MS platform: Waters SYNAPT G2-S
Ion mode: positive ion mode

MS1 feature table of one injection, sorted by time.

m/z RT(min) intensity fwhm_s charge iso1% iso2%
313.083 0.99 1.8e3 20 - - -
245.096 0.99 1.6e3 28 - - -
228.086 0.99 1.4e3 20 - - -
285.084 0.99 7.8e2 15 - - -
213.098 0.99 6.9e2 28 - - -
269.161 1.05 3.5e3 20 - - -
185.104 1.05 3.5e3 24 - - -
184.097 1.05 3.4e3 29 - - -
149.023 1.05 3.3e3 24 - - -
240.084 1.05 2.8e3 17 - - -
128.071 1.05 2.5e3 37 - - -
224.067 1.05 2.5e3 15 - - -
122.027 1.05 2.5e3 17 - - -
339.093 1.05 2.2e3 17 - - -
197.006 1.05 2.0e3 25 - - -
227.139 1.05 1.8e3 15 - - -
235.080 1.05 1.8e3 28 - - -
406.169 1.05 1.7e3 20 - - -
218.988 1.05 1.5e3 20 - - -
311.124 1.05 1.4e3 20 - - -
288.088 1.05 1.0e3 28 - - -
173.962 1.05 8.7e2 25 - - -
143.035 1.10 4.0e3 15 - - -
218.049 1.10 4.0e3 20 - - -
181.098 1.10 3.9e3 25 - - -
306.002 1.10 3.8e3 17 - - -
274.103 1.10 3.6e3 20 - - -
204.064 1.10 3.4e3 15 - - -
366.177 1.10 3.2e3 24 - - -
213.123 1.10 3.2e3 33 - - -
303.070 1.10 2.5e3 28 - - -
116.108 1.10 2.5e3 17 - - -
194.081 1.10 2.5e3 24 - - -
274.165 1.10 2.3e3 20 - - -
182.045 1.10 2.3e3 25 - - -
300.051 1.10 2.0e3 12 - - -
275.124 1.10 1.9e3 15 - - -
163.087 1.10 1.8e3 24 - - -
256.092 1.10 1.6e3 25 - - -
167.032 1.10 1.4e3 37 - - -
200.128 1.10 1.2e3 32 - - -
276.181 1.10 9.4e2 20 - - -
148.062 1.10 8.9e2 20 - - -
309.057 1.10 8.8e2 37 - - -
121.076 1.10 6.7e2 15 - - -
128.045 1.10 6.4e2 17 - - -
288.122 1.18 3.3e3 20 - - -
229.032 1.18 2.6e3 25 - - -
198.075 1.18 2.6e3 28 - - -
267.078 1.18 2.3e3 24 - - -
310.101 1.18 2.1e3 24 - - -
369.079 1.18 1.8e3 17 - - -
395.079 1.18 1.2e3 24 - - -
375.188 1.18 1.2e3 20 - - -
152.057 1.18 1.1e3 52 - - -
281.075 1.18 1.1e3 28 - - -
406.097 1.18 9.8e2 37 - - -
199.083 1.18 9.1e2 24 - - -
263.076 1.18 8.8e2 17 - - -
397.170 1.18 8.5e2 28 - - -
226.108 1.18 8.0e2 25 - - -
298.055 1.18 5.4e2 20 - - -
311.074 1.24 3.9e3 35 - - -
156.139 1.24 3.2e3 17 - - -
164.108 1.24 2.9e3 13 - - -
270.095 1.24 2.8e3 17 - - -
185.067 1.24 2.2e3 21 - - -
149.071 1.24 1.4e3 20 - - -
242.102 1.24 1.1e3 28 - - -
304.048 1.32 3.5e3 20 - - -
375.224 1.32 3.2e3 20 - - -
244.061 1.32 2.5e3 20 - - -
136.932 1.32 2.3e3 25 - - -
151.062 1.32 2.0e3 25 - - -
294.105 1.32 1.7e3 25 - - -
286.038 1.32 1.5e3 13 - - -
108.045 1.38 2.7e3 37 - - -
251.137 1.38 2.6e3 17 - - -
199.058 1.38 2.3e3 20 - - -
273.059 1.38 1.6e3 20 - - -
365.044 1.38 1.6e3 33 - - -
190.047 1.38 1.5e3 15 - - -
209.043 1.38 9.0e2 15 - - -
438.187 1.38 8.1e2 20 - - -
260.197 1.38 8.0e2 25 - - -
159.065 1.46 3.9e3 15 - - -
145.050 1.46 2.7e3 25 - - -
112.077 1.46 2.6e3 12 - - -
243.074 1.46 1.7e3 23 - - -
429.096 1.46 1.4e3 23 - - -
181.061 1.46 1.2e3 20 - - -
225.088 1.46 7.5e2 20 - - -
319.069 1.52 3.2e3 24 - - -
205.049 1.52 2.9e3 32 - - -
397.052 1.52 2.1e3 29 - - -
250.959 1.52 1.8e3 12 - - -
113.964 1.52 1.7e3 32 - - -
279.094 1.57 2.9e3 34 - - -
140.071 1.57 2.3e3 34 - - -
155.082 1.57 2.2e3 12 - - -
